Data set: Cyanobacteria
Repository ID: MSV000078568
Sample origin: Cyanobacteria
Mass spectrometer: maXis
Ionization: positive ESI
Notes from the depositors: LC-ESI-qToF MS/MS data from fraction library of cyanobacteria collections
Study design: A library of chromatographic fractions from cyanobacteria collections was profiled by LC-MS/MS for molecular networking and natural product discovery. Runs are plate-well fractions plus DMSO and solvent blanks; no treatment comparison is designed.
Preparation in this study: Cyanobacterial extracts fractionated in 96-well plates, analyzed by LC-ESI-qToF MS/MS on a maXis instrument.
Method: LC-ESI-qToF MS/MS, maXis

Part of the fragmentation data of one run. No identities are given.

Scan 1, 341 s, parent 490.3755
peak_mz	490.3718	104.1067	394.2624	360.1237	109.0682	135.1195	310.0995	365.1391	295.1519	257.1977	398.2649	391.0091	479.1894	487.2512	126.0314	328.0351	387.1818	486.2175	179.1825	197.1340	394.7011	488.2187
Height	100	15	6	6	6	5	5	5	5	5	5	4	4	4	4	4	4	4	4	4	4	4

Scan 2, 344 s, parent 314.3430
peak_mz	314.3426	312.2552	252.2332	239.1834	226.0064	240.1014	277.2224	87.0681	155.9849	151.1563	109.1029	251.1669	235.2051	115.0552	312.2136	267.2003	271.2428	151.0046	170.0480	117.0711	195.0723	127.1131
Height	100	22	9	8	7	7	7	7	7	6	6	6	6	6	6	6	6	6	6	5	5	5

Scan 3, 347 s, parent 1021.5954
peak_mz	1021.5947	582.3187	414.0818	352.1961	250.1113	734.3690	952.9781	429.2729	371.1632	470.0467	508.2433	247.1366	464.1757	585.2980	213.9442	411.1752	432.2862	367.2269	561.0483	663.1737	228.0723	655.2488
Height	100	18	12	11	11	11	10	9	9	9	9	9	9	9	8	8	8	8	8	8	8	8

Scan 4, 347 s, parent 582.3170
peak_mz	582.3149	349.1732	469.2296	369.1779	483.2327	387.1916	436.3236	209.0761	580.4366	441.1425	224.1253	408.1579	370.8031	222.0713	315.1961	299.2694	150.0888	205.1525	400.3081	211.1791	215.1043	95.0477
Height	100	34	20	16	16	15	15	14	14	13	13	13	12	12	12	12	11	11	11	11	11	11

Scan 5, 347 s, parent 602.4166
peak_mz	602.4145	457.3039	362.2310	475.3177	363.2358	293.2139	458.3001	583.2864	335.2136	476.3131	599.3630	425.7734	106.0572	584.2693	253.0663	164.1400	250.1767	354.1820	459.3191	463.2544	279.1857	357.2457
Height	100	52	45	28	26	20	17	14	13	13	13	11	10	10	10	10	9	9	9	9	9	9

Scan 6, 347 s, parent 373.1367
peak_mz	293.2091	371.1625	294.2144	373.1313	167.1023	141.0735	295.2105	371.2309	113.0996	235.1348	247.0771	199.0867	329.1687	273.1567	129.0726	315.1953	109.1018	245.0947	305.1472	320.7310	105.0675	260.1042
Height	100	27	17	17	8	8	8	7	7	7	7	7	7	7	6	6	6	6	6	6	6	6

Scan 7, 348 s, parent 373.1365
peak_mz	293.2104	371.1599	294.2116	297.1810	373.1363	169.1099	183.1284	211.0608	150.0524	294.1620	351.1776	256.2386	329.1752	139.1115	122.0556	331.2340	171.0460	93.0676	216.0746	314.2494	172.1226	257.1505
Height	100	25	24	22	14	8	7	7	7	7	7	6	6	6	6	6	6	6	6	6	5	5

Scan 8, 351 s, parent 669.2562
peak_mz	669.2535	539.2252	553.2070	569.2405	523.2247	540.2319	525.2021	371.1639	429.2614	534.2213	568.2278	551.2280	541.2325	554.2123	523.1931	453.2159	497.2149	495.2485	427.2358	566.3221	350.1231	647.8942
Height	100	30	28	25	24	21	19	16	16	16	16	16	14	14	13	13	13	12	12	12	12	12

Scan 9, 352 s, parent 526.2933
peak_mz	526.2919	367.2234	427.2397	505.7829	320.1938	265.1901	465.2583	150.1082	319.2001	350.2043	353.1686	461.2559	342.6555	369.6732	97.0630	454.2306	166.1235	339.1561	462.2565	464.2697	409.1919	427.3514
Height	100	66	40	24	20	15	15	15	15	14	14	13	13	13	12	12	12	12	12	12	12	12

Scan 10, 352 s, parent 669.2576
peak_mz	669.2545	568.2281	569.2372	539.2277	553.2053	505.2236	537.2020	245.0821	523.1971	533.2180	263.1343	526.2228	540.2365	509.2137	227.1174	526.4575	516.2241	551.2264	428.2505	363.2805	595.2123	134.0322
Height	100	23	19	14	13	10	9	9	8	8	8	8	8	7	7	7	7	7	7	6	6	6

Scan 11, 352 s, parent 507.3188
peak_mz	367.2242	427.2440	368.2283	428.2481	437.2794	507.3163	164.1078	436.7704	239.1400	341.7291	341.2328	235.1423	352.0031	286.0908	307.2060	369.2294	384.2534	429.2511	505.7919	395.3145	411.7764	169.1070
Height	100	69	42	30	21	19	15	12	10	10	9	8	7	7	7	7	7	7	6	6	6	5

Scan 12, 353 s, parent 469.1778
peak_mz	427.2436	367.2226	387.2520	428.2489	368.2270	469.1811	467.1702	143.0849	388.2541	307.2047	429.2583	419.7499	147.1233	285.2264	175.1564	403.2117	448.0045	226.0838	160.0872	197.2236	380.2510	198.9883
Height	100	73	52	25	21	17	11	9	9	8	8	8	7	6	6	6	6	6	5	5	5	5

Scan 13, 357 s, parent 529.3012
peak_mz	526.7934	526.2892	527.2927	529.3004	428.2467	367.2231	427.2475	205.1195	443.2085	274.1411	444.2233	368.2273	489.2119	100.1114	155.0913	453.7471	405.7055	507.2345	274.1147	340.6805	411.7041	460.7616
Height	100	88	46	35	26	23	23	19	16	14	13	10	10	10	10	10	9	9	9	9	9	9

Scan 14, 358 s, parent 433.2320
peak_mz	433.2285	149.1348	422.2661	194.0675	430.2774	371.2253	109.1039	189.1695	308.0957	411.2242	429.0942	285.2203	291.1777	394.1450	394.6904	128.0708	199.0589	187.0161	274.9724	173.0927	243.1734	430.3288
Height	100	20	20	20	20	19	18	18	18	18	18	16	16	16	16	15	15	15	15	15	15	15

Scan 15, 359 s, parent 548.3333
peak_mz	548.3312	349.1759	403.2442	249.1240	321.1785	487.3380	421.2340	137.0934	404.2409	488.3468	319.1914	477.2773	350.1819	422.2284	203.1454	250.1379	365.1696	366.1949	393.0674	123.0427	480.0192	449.7513
Height	100	14	8	7	6	6	4	3	3	3	2	2	2	2	2	2	2	2	2	2	2	2

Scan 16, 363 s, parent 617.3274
peak_mz	549.3362	548.3295	550.3422	349.1703	487.3389	403.2451	488.3399	319.1934	551.3505	617.3242	615.4399	321.1781	404.2550	321.2485	421.2386	465.2487	615.3031	531.3298	505.3527	291.1662	395.1334	447.8791
Height	100	54	37	36	26	22	18	16	16	14	11	10	10	9	9	9	8	8	7	7	7	7

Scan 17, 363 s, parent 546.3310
peak_mz	487.3401	349.1743	403.2449	421.2318	319.1883	505.3485	321.1793	350.1781	476.2708	488.3419	422.2389	465.2485	249.1203	365.1692	375.2509	506.3466	267.1324	337.1976	339.1905	320.1942	477.3182	404.2464
Height	100	83	41	35	33	26	23	22	20	20	11	10	9	9	9	8	8	7	7	6	6	6

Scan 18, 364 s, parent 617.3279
peak_mz	549.3428	550.3447	615.4429	551.3381	487.3449	548.3265	349.1734	421.2310	319.1829	438.2737	488.3374	492.2288	485.2827	223.1672	428.7438	461.2780	337.2002	488.2816	138.1017	403.1165	506.2986	162.0730
Height	100	64	32	25	23	23	23	22	17	13	13	13	12	12	12	12	12	12	11	11	11	11

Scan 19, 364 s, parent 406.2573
peak_mz	406.2563	362.9131	250.1410	268.1947	403.2481	285.2264	364.9150	386.2474	112.0440	286.2091	197.1262	215.1395	224.9366	385.1101	404.2641	388.2251	259.1718	347.1689	344.2383	140.1156	263.1754	210.1482
Height	100	30	25	19	17	16	16	15	14	14	12	12	12	12	12	12	12	11	11	11	11	10

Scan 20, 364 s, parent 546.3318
peak_mz	349.1745	487.3391	403.2467	319.1872	476.2737	488.3387	505.3504	350.1785	421.2339	375.2495	321.1786	422.2324	465.2470	337.1985	546.3388	249.1220	477.2762	322.1732	339.1894	404.2476	365.1690	267.1306
Height	100	80	57	35	27	27	23	22	21	18	16	15	10	9	9	9	9	8	8	8	7	6

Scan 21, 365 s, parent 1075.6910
peak_mz	549.3370	548.3280	550.3420	1073.6602	1075.6775	551.3437	440.0626	539.3389	655.4224	443.9830	673.1277	365.2028	708.1180	423.2150	553.3867	235.0586	349.1585	465.2504	552.3460	556.1757	895.3129	362.2045
Height	100	83	46	16	15	8	8	6	6	5	5	5	5	5	5	5	5	5	5	5	5	5

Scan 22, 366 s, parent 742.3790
peak_mz	742.3746	446.2795	594.3307	610.3231	331.2081	445.2773	427.2419	595.3273	406.2769	611.3380	593.3250	307.2053	710.4394	371.1674	217.1787	278.1327	407.2539	365.2408	736.5065	351.1848	367.2246	466.3179
Height	100	31	20	17	17	15	14	14	13	13	12	12	12	12	11	11	11	11	11	11	10	10

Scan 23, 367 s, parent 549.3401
peak_mz	549.3399	349.1728	321.1792	249.1191	319.1820	487.3362	505.3477	351.1755	365.1685	403.2509	421.2409	472.2411	547.3500	114.0604	337.1944	477.2739	486.7125	226.9556	272.0068	404.2500	547.3062	149.0739
Height	100	16	8	6	6	5	5	4	4	4	4	3	3	3	3	3	3	3	3	3	3	3

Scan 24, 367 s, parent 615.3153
peak_mz	615.3117	597.3015	463.2430	267.0806	321.2336	598.3072	393.1807	550.3384	204.9673	437.2591	346.0237	161.0560	232.1325	523.7531	254.1815	343.9722	344.2196	314.9445	278.1459	599.3033	343.2252	218.1329
Height	100	40	23	17	15	14	14	13	12	12	12	11	11	11	10	10	10	10	10	10	9	9

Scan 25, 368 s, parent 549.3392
peak_mz	549.3384	349.1747	319.1921	403.2467	487.3399	321.1784	265.1225	249.1221	488.3376	488.2437	521.2491	400.2089	337.2065	295.9258	135.1198	503.3073	302.2170	183.1068	205.1327	496.2459	425.9092	172.0286
Height	100	53	42	25	23	22	18	18	16	12	11	11	11	10	9	9	9	9	9	9	8	8

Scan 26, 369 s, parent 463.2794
peak_mz	463.2751	461.2976	316.1452	383.2222	405.1928	401.2337	267.1353	338.2058	392.2341	455.7807	460.8036	365.1383	461.3454	177.1111	201.0601	248.2204	280.0844	183.0691	211.0521	326.2973	326.6785	378.1202
Height	100	15	15	13	12	10	9	9	9	8	8	8	8	8	8	8	8	7	7	7	7	7

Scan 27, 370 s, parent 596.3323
peak_mz	596.3304	363.1906	383.1926	364.1912	263.1342	568.2766	483.2414	384.1963	484.2530	281.1445	218.1111	550.2615	476.2682	402.2069	401.2054	338.7182	242.9095	287.0984	196.1331	357.0944	527.0695	345.1729
Height	100	22	14	11	9	8	8	6	6	6	5	4	4	4	4	4	4	3	3	3	3	3

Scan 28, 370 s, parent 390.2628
peak_mz	390.2633	166.0817	388.1385	387.2521	373.1729	212.0882	226.1798	375.1423	324.1883	343.2124	263.0364	388.0602	388.3072	145.0150	235.1356	369.2413	371.2479	278.1459	287.8880	282.2065	351.0543	263.1881
Height	100	11	10	10	8	7	7	7	7	7	7	7	7	6	6	6	6	6	6	6	6	6

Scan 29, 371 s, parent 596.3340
peak_mz	596.3327	363.1898	383.1940	263.1390	309.2043	401.2048	364.1924	196.1331	483.2464	384.1965	568.3351	402.2011	484.2528	264.1414	365.1922	284.1290	551.2825	476.2701	477.2775	281.1458	218.1116	235.1270
Height	100	12	4	3	3	3	2	2	2	1	1	1	1	1	1	1	1	1	1	1	1	1

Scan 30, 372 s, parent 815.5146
peak_mz	815.5119	527.2886	549.3392	534.2969	300.1104	444.2610	548.3398	791.2982	205.1185	621.2407	332.2265	521.1927	526.2890	594.3245	454.3078	171.1111	245.1324	276.0327	209.1138	462.9808	572.3477	514.2917
Height	100	8	6	5	4	4	4	4	4	4	4	4	4	4	4	4	4	4	4	4	4	4

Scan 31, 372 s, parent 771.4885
peak_mz	771.4830	429.2563	280.0879	481.7601	283.1671	121.0989	402.9528	254.1087	429.3292	534.2904	614.2615	703.3657	726.3080	197.0145	327.2004	462.2959	768.2751	196.1244	683.4474	713.9983	756.4449	481.3278
Height	100	9	7	7	7	6	6	6	6	6	6	6	6	6	6	6	6	5	5	5	5	5

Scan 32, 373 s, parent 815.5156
peak_mz	815.5140	446.2876	666.3511	594.3406	667.3490	592.3203	552.2790	526.7916	596.3328	595.3438	447.2864	444.2693	593.3268	668.3557	287.1460	777.2928	427.2516	338.2133	331.1758	386.2554	548.3206	431.2902
Height	100	19	19	12	12	11	9	9	8	7	7	7	6	6	6	5	5	5	5	5	5	5

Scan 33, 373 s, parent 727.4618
peak_mz	727.4585	725.4249	414.2808	596.3665	596.4053	597.3437	329.0497	299.1287	409.2894	501.1935	526.8098	342.2144	564.7697	385.2364	64.0296	277.0719	277.1779	380.1742	694.4167	370.1677	389.1276	466.8814
Height	100	7	7	6	6	6	6	5	5	5	5	5	5	5	4	4	4	4	4	4	4	4

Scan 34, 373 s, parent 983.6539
peak_mz	983.6478	596.3337	597.3370	598.3416	979.5724	675.2263	582.2821	456.2782	281.1842	531.1808	466.3699	161.0966	484.2707	621.1218	580.2448	273.1571	891.0374	286.2194	660.3641	553.8649	333.1925	498.8972
Height	100	56	26	11	10	9	9	8	8	8	7	7	7	7	7	7	7	7	7	7	6	6

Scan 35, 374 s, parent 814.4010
peak_mz	814.3975	594.3388	666.3422	667.3465	446.2856	593.3300	332.2187	330.2034	592.3207	444.2695	595.3435	447.2946	245.0636	596.3350	668.3484	812.4961	412.1322	552.2709	390.2782	794.3511	597.3251	812.4519
Height	100	17	17	13	12	6	6	5	5	5	5	4	3	3	3	3	3	2	2	2	2	2

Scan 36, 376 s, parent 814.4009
peak_mz	814.3961	666.3427	594.3389	592.3227	446.2860	595.3419	667.3442	330.2065	332.2143	447.2939	444.2684	552.2755	593.3235	668.3517	596.3455	445.2742	553.2803	666.4177	245.0618	408.1132	669.3353	427.2431
Height	100	35	23	23	17	16	9	7	7	6	6	6	5	4	4	3	3	3	3	3	3	3

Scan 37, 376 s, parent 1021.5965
peak_mz	596.3282	1021.5859	597.3311	598.3348	705.2911	452.1922	507.7041	449.2010	548.3176	315.0427	519.2664	580.2573	613.3129	341.2089	372.2446	483.2361	599.3278	866.8099	484.7947	363.1966	371.1659	574.3377
Height	100	86	43	15	7	7	7	7	7	6	6	6	6	6	6	6	6	6	6	6	6	5

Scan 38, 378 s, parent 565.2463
peak_mz	565.2411	550.2147	562.2339	521.2189	522.2224	563.2233	551.2186	563.0193	549.2460	183.0390	450.1928	301.1446	148.1081	396.7199	415.6899	273.9198	404.1508	493.2367	190.9192	341.6539	472.1753	493.1868
Height	100	27	17	16	14	13	11	7	7	7	7	7	7	6	6	6	6	6	6	6	6	6

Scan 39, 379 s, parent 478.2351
peak_mz	478.2313	333.1046	350.4092	340.3167	111.0496	158.0720	227.1324	316.1639	364.1155	134.0968	405.1682	411.2260	178.0921	180.0975	250.1802	401.2281	184.0314	263.2363	175.1222	106.0776	200.0700	341.1910
Height	100	5	5	5	5	5	5	5	5	4	4	4	4	4	4	4	4	4	4	4	4	4

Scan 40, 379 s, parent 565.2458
peak_mz	565.2440	521.2122	550.2178	563.2312	522.2235	523.2305	493.2538	449.1761	477.2172	552.2279	251.1414	547.2342	480.2565	562.2270	144.9861	291.1962	417.2015	147.1194	123.0556	225.0348	536.2330	359.2069
Height	100	31	23	22	19	16	14	12	11	11	11	11	10	10	9	9	9	9	9	9	9	9

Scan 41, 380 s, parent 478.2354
peak_mz	478.2343	193.0854	250.1739	251.1793	105.0696	410.2332	389.2620	165.0941	257.1886	356.2237	325.1980	383.1829	368.2515	440.0416	279.1823	325.1713	396.0511	414.2073	418.2654	433.7439	135.1174
Height	100	2	1	1	1	1	1	1	1	1	1	1	1	1	1	1	1	1	1	1	1

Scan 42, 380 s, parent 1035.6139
peak_mz	1035.6062	694.3774	597.3456	582.3041	766.0529	273.9138	526.2884	725.4922	221.0997	340.2251	464.3044	635.3717	827.5306	435.1086	503.1283	1031.5676	487.2263	940.4807	313.1600	648.3746	717.3676	542.7271
Height	100	10	10	7	7	7	6	6	6	6	6	6	6	6	6	6	6	6	6	6	6	6

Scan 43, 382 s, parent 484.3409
peak_mz	484.3388	481.2320	482.2370	253.1991	388.2487	406.1831	432.2495	474.9051	137.0444	145.0655	252.1141	328.0180	482.3150	247.2088	295.1254	358.6722	482.1927	395.2757	406.2874	449.2236	219.1777	268.1349
Height	100	23	11	8	6	5	5	5	5	5	4	4	4	4	4	4	4	4	4	4	4	4

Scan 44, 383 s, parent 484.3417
peak_mz	484.3405	481.2332	482.2430	353.2018	335.1855	149.0984	445.2461	465.2484	263.1882	105.9382	134.0877	155.1037	193.1535	361.2129	146.0979	124.9927	367.1831	462.2699	360.8386	434.1877	291.1999	247.2040
Height	100	16	10	6	6	5	5	5	4	4	4	4	4	4	4	4	4	4	4	4	4	4

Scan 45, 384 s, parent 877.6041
peak_mz	877.5996	549.3419	562.3400	563.3556	875.5952	479.2253	520.2704	740.2811	175.1118	263.1397	183.1094	548.3318	576.7836	326.0851	379.1230	277.1147	560.8270	519.2541	875.5165	109.1163	120.0891	565.1570
Height	100	21	18	17	14	10	8	8	8	8	8	8	8	7	7	7	7	7	7	7	7	7

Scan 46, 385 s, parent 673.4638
peak_mz	359.2190	337.2365	360.2227	338.2426	217.0816	361.2325	341.2041	342.2052	228.1013	363.2567	177.1231	339.2421	188.0817	670.2661	445.2879	468.7404	290.1175	145.0208	181.0631	265.1709	431.2814	287.1557
Height	100	31	24	14	12	12	8	8	7	7	7	7	6	6	6	5	5	5	5	5	5	4

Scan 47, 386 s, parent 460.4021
peak_mz	460.4000	153.1048	337.1622	88.0530	165.1259	458.2920	157.0975	440.3540	127.0411	283.9471	422.2241	280.1470	109.0620	129.0656	217.1578	122.1037	157.0676	236.1523	376.2101	184.1203	186.0806	213.0599
Height	100	7	6	5	5	5	5	5	5	5	5	5	5	5	5	4	4	4	4	4	4	4

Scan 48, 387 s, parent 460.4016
peak_mz	460.3994	377.1900	112.0823	186.0834	315.1897	391.2101	442.3257	410.6908	337.1611	234.0251	457.3738	123.0821	367.2436	107.0495	153.0729	424.9111	441.3334	93.0713	222.9736	238.2136	302.9642	433.1841
Height	100	5	4	4	4	4	4	3	3	3	3	3	3	3	3	3	3	3	3	3	3	3

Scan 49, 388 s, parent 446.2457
peak_mz	446.2422	337.2309	170.8688	189.9939	313.3217	119.0879	196.0989	328.9984	338.1906	207.0990	277.1276	261.1546	367.1064	199.1006	319.1752	345.2168	386.8375	444.3347	247.1252	333.1082	401.2001	444.2802
Height	100	16	10	10	10	9	9	9	9	9	9	9	9	8	8	8	8	8	8	8	8	8

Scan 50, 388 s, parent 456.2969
peak_mz	396.2721	456.2946	397.2807	188.0957	437.3077	128.0733	436.3087	266.2052	288.1386	238.2199	267.2129	366.2563	239.2292	419.1861	425.2886	102.0500	111.0427	263.2653	398.7087	257.1468	72.0482	125.1306
Height	100	82	61	53	44	38	33	30	29	26	22	21	19	19	18	18	18	18	18	17	17	17

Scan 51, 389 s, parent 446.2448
peak_mz	446.2422	337.2338	431.2778	133.1031	208.1046	367.2362	411.2259	217.0906	305.2827	385.2386	287.2130	207.0952	275.2030	177.0924	251.1635	357.7866	418.2063	257.9391	365.1417	335.1164	354.2075	239.0970
Height	100	14	9	8	8	8	7	7	7	7	7	6	6	6	6	6	6	5	5	5	5	5

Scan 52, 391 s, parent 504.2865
peak_mz	504.2850	502.2905	438.1977	381.1860	415.1964	350.2032	401.2478	427.2434	335.1759	345.8307	488.1627	379.1595	155.0704	417.6891	437.2586	223.0567	350.7066	232.0897	311.0220	397.1729	133.1007	486.3497
Height	100	7	6	5	5	5	4	4	4	3	3	3	3	3	3	3	3	3	3	3	3	3

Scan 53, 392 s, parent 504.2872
peak_mz	504.2859	502.2924	427.2355	501.3408	442.2701	155.1062	485.3451	229.0758	350.2010	342.2973	429.2591	421.2100	379.1662	443.2747	502.3709	359.2052	501.2564	428.2440	484.1390	397.1831	350.6949	445.1244
Height	100	8	3	3	2	2	2	2	1	1	1	1	1	1	1	1	1	1	1	1	1	1

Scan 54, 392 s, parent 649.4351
peak_mz	337.2351	207.0978	335.1904	338.2380	353.1982	331.2203	333.2048	317.9573	319.2240	647.4170	629.3047	164.1163	339.2443	211.0688	393.2050	172.9852	203.7696	382.2994	179.1216	504.2765	121.0594	507.2975
Height	100	50	14	13	10	7	7	7	7	7	6	6	6	6	6	6	6	6	6	6	5	5

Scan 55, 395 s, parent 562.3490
peak_mz	562.3469	363.1861	349.1774	321.1778	335.1948	435.2504	375.2070	350.1819	285.1490	519.5663	519.9792	436.2482	322.1772	162.1335	515.6680	524.2582	337.1666	339.1721	478.2710	502.2660	203.1250	249.1320
Height	100	26	22	20	13	12	10	10	7	7	7	7	7	7	7	7	6	6	6	6	6	6

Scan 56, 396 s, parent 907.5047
peak_mz	907.5053	465.2426	466.2468	305.1710	176.1057	596.3274	226.9586	508.3143	184.0744	894.4125	610.3363	562.3432	228.0508	402.1690	695.9152	447.2462	634.2925	361.1558	548.3597	568.3585	383.2056	739.3539
Height	100	57	20	13	10	10	10	9	8	8	8	8	8	8	8	7	7	7	7	7	7	7

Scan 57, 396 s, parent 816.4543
peak_mz	816.4528	814.3973	667.3508	361.2272	332.2235	640.8299	161.1340	741.4170	814.1645	593.3698	713.3157	220.1091	594.3423	197.0111	277.1273	653.2167	164.9225	654.5194	131.0878	380.1730	245.0658	589.2613
Height	100	33	14	13	13	12	11	11	11	10	10	10	10	10	10	10	10	10	9	9	9	9

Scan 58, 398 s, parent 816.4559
peak_mz	816.4509	387.2450	428.2449	449.2441	364.1879	500.2587	814.3947	263.1493	592.3242	595.3364	177.0871	240.1105	247.1303	331.1935	563.1904	171.1292	502.2404	210.1220	262.2172	364.2145	278.1658	316.1747
Height	100	12	11	10	9	9	9	8	8	8	8	7	7	7	7	7	7	7	6	6	6	6

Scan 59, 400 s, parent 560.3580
peak_mz	560.3536	510.3116	454.2892	420.2416	263.0461	455.2962	354.2008	383.1807	235.1409	138.0291	335.1868	479.3035	502.2729	210.1508	219.1245	397.3592	317.1911	554.3701	305.2063	477.2536	499.2522	164.0831
Height	100	43	36	29	27	24	24	24	24	23	22	22	22	21	21	21	21	21	20	20	20	20

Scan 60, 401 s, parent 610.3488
peak_mz	610.3454	377.2062	383.1943	401.1995	385.1823	363.2585	378.2145	263.1404	271.1616	327.2296	201.2292	386.8288	135.1197	195.1193	591.3994	196.1325	221.1500	449.3579	213.1386	475.1863	264.1330	431.3432
Height	100	22	18	11	10	9	9	8	8	7	7	6	6	6	6	6	6	6	6	6	6	6

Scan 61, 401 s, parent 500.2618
peak_mz	500.2582	368.2165	271.1652	369.2218	428.2394	272.1689	383.2218	406.2708	440.2372	479.2903	309.2000	485.3494	383.1867	456.3158	397.2242	221.1263	256.1668	396.2832	207.1526	291.0639	335.2986	149.0957
Height	100	80	68	28	19	18	14	11	11	11	10	10	10	10	9	9	9	9	9	9	9	9

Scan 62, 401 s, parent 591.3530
peak_mz	591.3505	589.3669	445.2533	385.2315	588.3588	530.3548	463.2640	529.3488	403.2457	470.3302	487.3420	234.1470	356.2636	375.2563	93.0733	357.2365	337.2021	436.2674	489.2445	121.0987	356.7258	386.2380
Height	100	18	14	13	12	10	9	9	8	8	8	7	6	6	6	6	6	5	5	5	5	5

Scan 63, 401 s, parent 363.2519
peak_mz	363.2516	361.2312	265.1491	195.1035	234.1463	299.2074	196.1186	97.0664	212.0708	233.1402	133.0962	327.2431	305.1610	325.1764	145.1012	175.1354	145.0629	177.1227	286.3175	329.6813	171.1161	335.1200
Height	100	12	11	11	9	9	9	9	9	9	8	8	8	8	8	8	7	7	7	7	7	7
